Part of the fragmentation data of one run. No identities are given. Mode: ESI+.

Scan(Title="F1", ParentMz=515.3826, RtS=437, peaks=[(513.270, 68), (512.294, 68), (495.707, 83), (405.048, 73), (379.335, 64), (373.215, 68), (240.151, 65), (221.148, 100), (210.113, 61), (199.122, 61), (187.096, 59), (177.112, 85), (156.947, 67), (131.073, 64)])

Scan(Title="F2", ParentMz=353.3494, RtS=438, peaks=[(351.297, 21), (349.309, 17), (338.340, 100), (336.265, 21), (321.317, 31), (313.288, 18), (276.086, 19), (263.759, 20), (245.169, 20), (199.041, 18), (195.100, 45), (151.112, 19), (137.133, 24), (87.119, 25)])

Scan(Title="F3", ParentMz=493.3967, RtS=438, peaks=[(491.295, 7), (490.811, 11), (425.162, 9), (415.324, 8), (414.326, 17), (413.321, 100), (406.680, 10), (379.320, 8), (292.966, 8), (288.998, 9), (219.951, 8), (197.170, 7), (137.079, 9), (127.110, 9)])

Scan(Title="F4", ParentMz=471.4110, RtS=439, peaks=[(469.409, 51), (469.237, 55), (453.370, 52), (449.215, 55), (431.223, 52), (392.343, 100), (391.337, 87), (306.175, 49), (226.949, 47), (195.128, 56), (145.085, 71), (144.073, 49), (133.104, 67), (127.149, 48)])

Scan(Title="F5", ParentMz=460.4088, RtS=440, peaks=[(460.413, 42), (458.357, 61), (457.375, 80), (454.879, 44), (450.781, 72), (436.382, 42), (428.755, 61), (416.220, 45), (411.682, 49), (339.326, 100), (315.199, 39), (293.197, 73), (274.923, 48), (171.003, 42)])

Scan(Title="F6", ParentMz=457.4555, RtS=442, peaks=[(455.331, 100), (455.232, 33), (423.342, 32), (418.208, 31), (400.193, 28), (398.273, 31), (383.268, 30), (377.150, 34), (332.931, 40), (319.229, 39), (300.179, 31), (263.194, 39), (218.102, 28), (199.027, 41)])

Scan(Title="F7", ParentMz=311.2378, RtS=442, peaks=[(309.233, 34), (308.901, 33), (294.296, 32), (293.170, 65), (259.159, 33), (255.100, 44), (239.128, 42), (197.864, 34), (191.176, 45), (167.109, 30), (161.096, 100), (135.041, 36), (121.097, 36), (112.120, 37)])

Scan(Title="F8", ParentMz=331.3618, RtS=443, peaks=[(314.282, 40), (313.269, 100), (292.027, 19), (289.157, 13), (267.889, 13), (257.249, 15), (241.235, 15), (240.239, 17), (239.235, 56), (237.114, 18), (167.127, 15), (152.146, 13), (141.163, 18), (109.098, 23)])

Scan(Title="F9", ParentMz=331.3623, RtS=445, peaks=[(325.157, 40), (314.271, 32), (313.855, 30), (313.272, 100), (298.179, 43), (291.170, 54), (257.253, 31), (239.238, 89), (194.181, 48), (189.849, 38), (139.146, 36), (135.003, 36), (133.083, 40), (109.100, 33)])

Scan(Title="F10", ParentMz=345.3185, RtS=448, peaks=[(207.138, 89), (158.980, 51), (133.097, 68), (80.996, 100)])

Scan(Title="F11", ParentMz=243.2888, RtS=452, peaks=[(241.068, 67), (223.164, 92), (205.196, 84), (180.081, 84), (180.025, 37), (179.876, 18), (178.935, 76), (158.965, 69), (121.102, 84), (110.981, 100)])

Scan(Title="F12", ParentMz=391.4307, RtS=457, peaks=[(389.404, 64), (389.271, 54), (389.233, 64), (389.102, 54), (359.883, 46), (352.160, 51), (325.272, 51), (307.197, 66), (285.861, 29), (224.060, 78), (195.119, 58), (178.114, 100)])

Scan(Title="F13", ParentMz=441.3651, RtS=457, peaks=[(441.367, 68), (439.309, 60), (400.225, 62), (395.243, 53), (391.693, 54), (381.290, 49), (374.881, 50), (371.153, 49), (367.002, 100), (346.707, 49), (345.952, 75), (253.064, 56), (187.101, 54), (161.011, 87)])

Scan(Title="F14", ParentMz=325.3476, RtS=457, peaks=[(323.169, 83), (292.860, 75), (286.275, 88), (285.165, 85), (283.176, 96), (272.136, 79), (268.195, 67), (241.213, 100), (208.944, 81), (178.167, 98), (154.966, 90), (135.004, 96), (100.906, 79), (95.086, 90)])

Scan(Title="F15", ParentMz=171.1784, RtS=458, peaks=[(169.101, 71), (153.058, 75), (151.065, 82), (144.040, 100), (140.969, 62), (128.968, 52), (102.114, 66), (88.990, 8), (85.981, 46)])

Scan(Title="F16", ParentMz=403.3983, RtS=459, peaks=[(401.305, 11), (401.173, 18), (379.681, 27), (371.227, 27), (358.857, 11), (356.790, 39), (333.226, 52), (281.201, 25), (265.969, 39), (259.034, 31), (243.055, 27), (235.209, 39), (171.137, 100), (151.117, 37)])

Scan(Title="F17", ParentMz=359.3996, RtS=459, peaks=[(357.208, 27), (342.302, 28), (341.305, 100), (339.349, 30), (334.291, 22), (328.979, 27), (317.195, 25), (315.846, 21), (299.176, 30), (268.264, 31), (267.278, 44), (264.998, 26), (220.932, 34), (184.049, 27)])

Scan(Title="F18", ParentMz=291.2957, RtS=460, peaks=[(289.154, 32), (289.129, 31), (289.080, 22), (273.212, 29), (235.051, 24), (209.053, 26), (191.999, 29), (179.071, 26), (170.928, 15), (161.137, 36), (160.134, 100), (141.071, 21), (137.103, 28), (116.971, 36)])

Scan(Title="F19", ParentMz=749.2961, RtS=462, peaks=[(746.653, 63), (746.469, 100), (745.952, 67), (745.428, 57), (732.660, 59), (716.959, 56), (699.296, 76), (651.772, 71), (430.909, 56), (418.819, 54), (311.287, 74), (270.979, 58), (135.002, 53), (108.084, 61)])

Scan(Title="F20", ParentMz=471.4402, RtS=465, peaks=[(469.361, 79), (405.308, 68), (401.775, 70), (384.086, 66), (348.265, 79), (332.946, 62), (309.177, 55), (291.282, 88), (264.778, 61), (251.121, 55), (245.191, 100), (233.175, 80), (212.238, 62), (186.965, 71)])

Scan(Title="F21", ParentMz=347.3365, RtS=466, peaks=[(345.208, 63), (345.156, 63), (345.069, 61), (332.662, 55), (304.885, 55), (273.058, 76), (243.887, 100), (207.133, 94), (142.117, 49), (137.056, 65), (129.993, 55), (127.036, 71), (96.960, 94), (90.915, 100)])

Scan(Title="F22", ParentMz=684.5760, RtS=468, peaks=[(682.897, 36), (666.051, 34), (660.746, 83), (651.427, 45), (650.424, 100), (644.350, 38), (632.385, 43), (631.360, 40), (617.385, 37), (570.982, 37), (336.177, 34), (283.283, 36), (227.126, 39), (90.896, 34)])

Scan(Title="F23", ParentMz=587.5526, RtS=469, peaks=[(584.878, 91), (570.740, 86), (568.389, 69), (491.295, 72), (471.312, 73), (450.379, 73), (384.199, 70), (345.167, 69), (322.261, 100), (312.296, 70), (312.253, 84), (309.191, 77), (184.979, 89), (122.100, 78)])

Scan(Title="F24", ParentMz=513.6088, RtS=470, peaks=[(510.339, 18), (435.328, 20), (355.191, 17), (275.276, 19), (275.250, 19), (257.246, 100), (255.959, 21), (239.237, 82), (221.228, 21), (189.167, 21), (149.096, 17), (123.119, 19), (97.101, 18), (93.073, 22)])

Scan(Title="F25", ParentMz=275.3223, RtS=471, peaks=[(273.095, 54), (257.246, 100), (167.181, 44), (159.135, 29), (95.084, 25)])

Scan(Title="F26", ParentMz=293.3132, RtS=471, peaks=[(291.153, 16), (281.190, 16), (273.213, 14), (223.093, 10), (219.176, 11), (184.892, 10), (181.097, 17), (169.197, 9), (161.137, 17), (160.131, 100), (160.106, 13), (159.113, 16), (144.140, 16), (142.126, 13)])

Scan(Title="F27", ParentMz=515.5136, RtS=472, peaks=[(512.278, 67), (511.773, 59), (510.132, 86), (497.284, 84), (485.017, 72), (456.323, 69), (396.147, 88), (381.296, 69), (375.243, 79), (264.953, 59), (199.057, 71), (172.926, 100), (161.059, 83), (151.034, 72)])

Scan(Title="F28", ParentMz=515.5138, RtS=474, peaks=[(513.323, 90), (393.862, 82), (382.840, 80), (377.022, 98), (376.964, 92), (375.293, 88), (265.196, 82), (264.924, 88), (260.175, 71), (214.118, 86), (177.108, 82), (166.092, 76), (161.137, 92), (139.113, 100)])

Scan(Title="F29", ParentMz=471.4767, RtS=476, peaks=[(469.390, 62), (465.533, 52), (445.729, 77), (429.274, 69), (408.330, 67), (407.281, 75), (394.912, 69), (387.247, 64), (288.946, 100), (270.982, 72), (265.170, 67), (185.082, 52), (140.072, 62), (134.988, 54)])

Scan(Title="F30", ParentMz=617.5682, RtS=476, peaks=[(614.348, 70), (575.198, 85), (555.377, 68), (546.899, 68), (544.338, 87), (537.420, 68), (514.988, 100), (475.312, 70), (460.805, 75), (427.359, 65), (412.898, 65), (352.884, 82), (239.088, 85), (191.129, 93)])

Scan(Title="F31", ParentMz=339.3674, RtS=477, peaks=[(337.113, 100), (322.211, 50), (301.137, 74), (296.960, 63), (277.111, 96), (184.984, 91), (167.032, 28), (153.129, 76), (134.997, 74), (90.120, 43)])

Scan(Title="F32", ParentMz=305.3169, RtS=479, peaks=[(303.108, 70), (303.060, 100), (294.155, 84), (285.282, 81), (274.244, 35), (211.193, 65), (106.108, 72)])

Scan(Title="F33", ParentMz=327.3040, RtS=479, peaks=[(325.210, 85), (304.274, 33), (287.980, 35), (285.289, 80), (284.265, 68), (283.276, 96), (275.322, 31), (269.271, 100), (268.279, 87), (267.273, 91), (253.253, 65), (219.886, 52), (177.055, 81), (123.107, 44)])

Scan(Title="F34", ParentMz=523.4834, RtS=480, peaks=[(521.345, 100), (520.344, 30), (502.927, 29), (499.319, 33), (490.281, 28), (487.272, 30), (479.398, 24), (475.221, 24), (465.851, 29), (373.922, 25), (367.174, 29), (296.878, 29), (231.135, 31), (165.923, 26)])

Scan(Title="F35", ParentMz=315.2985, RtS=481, peaks=[(313.365, 67), (313.273, 89), (313.235, 100), (313.208, 82), (310.904, 91), (258.909, 89), (202.160, 100), (177.973, 58), (146.173, 36), (146.067, 27), (114.064, 76)])

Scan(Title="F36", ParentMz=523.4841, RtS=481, peaks=[(521.339, 100), (521.252, 69), (521.179, 58), (494.746, 57), (462.255, 52), (452.299, 73), (448.207, 66), (382.298, 63), (344.972, 75), (320.859, 64), (315.998, 66), (211.072, 78), (190.198, 52), (167.071, 67)])

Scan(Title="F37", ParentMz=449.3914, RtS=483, peaks=[(447.339, 16), (447.309, 36), (447.238, 18), (403.289, 20), (385.304, 14), (383.837, 18), (383.322, 18), (382.298, 37), (381.298, 100), (376.315, 14), (269.043, 14), (264.014, 13), (258.806, 15), (226.951, 18)])

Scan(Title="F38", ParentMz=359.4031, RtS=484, peaks=[(343.310, 23), (342.303, 37), (341.304, 100), (340.305, 27), (306.677, 30), (285.275, 25), (275.144, 25), (271.978, 27), (267.266, 77), (165.985, 37), (147.064, 22), (139.151, 26), (137.129, 27), (135.074, 25)])

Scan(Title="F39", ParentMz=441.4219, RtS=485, peaks=[(439.305, 80), (421.338, 67), (406.218, 76), (393.352, 82), (383.303, 92), (382.299, 94), (358.920, 100), (341.227, 73), (323.229, 65), (268.707, 67), (171.135, 63), (147.115, 86), (135.118, 86), (95.086, 80)])

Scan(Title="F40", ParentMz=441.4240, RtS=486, peaks=[(439.335, 82), (415.295, 68), (412.203, 76), (405.348, 91), (398.336, 83), (385.179, 70), (371.030, 67), (364.232, 67), (341.230, 83), (339.238, 72), (249.264, 74), (226.946, 100), (226.081, 80), (158.962, 76)])

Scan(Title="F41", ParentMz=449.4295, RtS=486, peaks=[(447.230, 58), (447.107, 37), (440.874, 29), (428.104, 26), (426.299, 29), (421.044, 38), (382.306, 38), (381.299, 100), (379.220, 29), (345.829, 40), (313.027, 31), (286.685, 28), (285.958, 33), (255.284, 30)])

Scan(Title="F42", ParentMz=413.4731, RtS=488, peaks=[(411.341, 78), (411.312, 100), (410.967, 63), (396.377, 59), (395.367, 74), (365.193, 56), (349.298, 53), (332.760, 31), (311.290, 62), (296.329, 50), (233.075, 53), (213.175, 88), (161.129, 65), (161.066, 57)])

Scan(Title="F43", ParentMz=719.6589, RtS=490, peaks=[(703.236, 78), (696.462, 62), (689.893, 63), (654.364, 67), (569.937, 63), (542.918, 64), (474.934, 62), (462.819, 69), (430.950, 62), (362.920, 100), (306.879, 62), (305.163, 70), (108.084, 62), (76.970, 70)])

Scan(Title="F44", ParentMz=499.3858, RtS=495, peaks=[(497.242, 18), (496.304, 17), (463.770, 20), (421.297, 19), (418.818, 20), (395.320, 15), (362.942, 16), (359.176, 16), (320.873, 15), (266.016, 17), (226.949, 100), (196.031, 15), (109.100, 16), (97.103, 21)])

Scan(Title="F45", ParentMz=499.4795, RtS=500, peaks=[(497.358, 58), (496.823, 45), (496.342, 94), (495.848, 45), (488.933, 38), (480.658, 45), (479.986, 68), (419.360, 44), (386.774, 50), (354.246, 43), (317.240, 42), (266.159, 42), (226.950, 100), (193.123, 38)])

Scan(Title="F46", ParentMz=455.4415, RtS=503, peaks=[(453.204, 85), (422.380, 63), (420.827, 71), (414.265, 69), (413.257, 100), (387.290, 86), (387.247, 69), (372.281, 73), (366.944, 77), (331.169, 75), (241.921, 86), (184.884, 81), (135.111, 88), (111.044, 67)])

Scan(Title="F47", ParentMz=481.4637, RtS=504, peaks=[(479.324, 62), (464.340, 82), (441.162, 62), (440.656, 77), (439.446, 57), (429.802, 95), (402.229, 77), (381.058, 79), (353.292, 84), (315.789, 59), (290.329, 57), (257.160, 59), (239.033, 100), (226.964, 82)])

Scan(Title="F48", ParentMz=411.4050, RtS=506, peaks=[(409.111, 76), (387.291, 29), (371.150, 91), (354.216, 89), (351.175, 100), (345.083, 80), (345.035, 89), (335.066, 64), (329.231, 67), (324.099, 71), (323.222, 84), (317.127, 80), (296.909, 82), (162.857, 73)])

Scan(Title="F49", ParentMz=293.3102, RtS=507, peaks=[(273.211, 45), (249.145, 11), (226.947, 11), (176.937, 3), (161.137, 9), (160.132, 100), (160.093, 8), (158.964, 13), (140.113, 14), (108.082, 7), (98.095, 9)])

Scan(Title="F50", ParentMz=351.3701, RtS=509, peaks=[(349.284, 39), (349.181, 100), (331.302, 74), (313.288, 27), (295.276, 37), (228.264, 26), (226.952, 41), (218.173, 40), (216.916, 29), (215.986, 28), (212.082, 30), (147.079, 38), (135.005, 54), (97.048, 44)])

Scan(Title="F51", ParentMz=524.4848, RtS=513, peaks=[(522.592, 68), (521.881, 44), (521.370, 100), (519.908, 32), (503.588, 40), (501.117, 34), (453.154, 38), (399.258, 38), (396.223, 37), (395.736, 35), (388.859, 35), (314.931, 32), (314.232, 33), (161.132, 31)])

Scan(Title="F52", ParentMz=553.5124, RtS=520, peaks=[(551.863, 19), (551.820, 20), (551.639, 22), (551.406, 29), (551.356, 100), (550.628, 16), (519.455, 19), (504.772, 16), (299.349, 19), (295.225, 15), (275.237, 18), (226.953, 16), (217.081, 19), (200.106, 18)])

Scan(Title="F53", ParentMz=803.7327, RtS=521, peaks=[(746.392, 44), (735.878, 32), (667.161, 35), (634.946, 35), (532.877, 31), (531.863, 31), (430.909, 33), (420.894, 29), (414.259, 57), (413.263, 100), (289.076, 35), (265.964, 31), (226.948, 45), (94.064, 31)])

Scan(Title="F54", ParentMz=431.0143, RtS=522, peaks=[(429.278, 12), (429.243, 25), (429.154, 15), (425.080, 17), (413.275, 15), (400.283, 35), (385.855, 12), (364.943, 14), (289.205, 11), (269.134, 13), (226.953, 100), (182.944, 16), (158.962, 16), (105.997, 17)])

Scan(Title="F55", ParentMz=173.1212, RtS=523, peaks=[(171.063, 75), (158.121, 50), (155.061, 59), (148.036, 91), (146.096, 73), (144.162, 11), (140.969, 71), (133.049, 100), (107.960, 62), (105.860, 9)])

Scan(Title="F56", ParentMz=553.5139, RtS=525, peaks=[(551.931, 34), (551.348, 96), (550.617, 100), (488.243, 34), (400.985, 35), (371.004, 37), (362.926, 35), (361.148, 42), (282.958, 32), (236.926, 32), (195.144, 38), (178.206, 34), (135.000, 32), (132.989, 37)])

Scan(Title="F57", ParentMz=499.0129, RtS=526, peaks=[(497.342, 26), (496.823, 31), (463.268, 27), (460.071, 30), (433.290, 25), (433.203, 29), (430.911, 83), (362.926, 100), (353.337, 24), (255.065, 33), (228.956, 25), (226.951, 69), (187.981, 27), (158.962, 51)])

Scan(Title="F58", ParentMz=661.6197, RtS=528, peaks=[(659.513, 100), (645.417, 28), (551.838, 32), (518.960, 27), (511.940, 33), (475.689, 36), (355.258, 28), (341.062, 26), (314.994, 32), (298.901, 32), (208.021, 33), (185.865, 30), (184.890, 36), (90.973, 36)])

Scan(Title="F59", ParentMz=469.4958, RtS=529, peaks=[(467.166, 75), (466.830, 91), (466.319, 98), (456.854, 93), (438.700, 89), (438.300, 82), (437.909, 95), (427.281, 72), (425.318, 100), (404.155, 67), (314.998, 68), (265.961, 75), (203.067, 65), (75.077, 65)])

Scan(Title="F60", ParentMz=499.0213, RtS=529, peaks=[(497.382, 51), (497.227, 40), (433.194, 43), (405.244, 32), (350.165, 32), (341.297, 43), (309.982, 33), (296.861, 35), (294.992, 39), (257.186, 41), (226.952, 100), (210.774, 49), (158.957, 39), (123.041, 35)])

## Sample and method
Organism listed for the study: Homo sapiens
MS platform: maXis
Project: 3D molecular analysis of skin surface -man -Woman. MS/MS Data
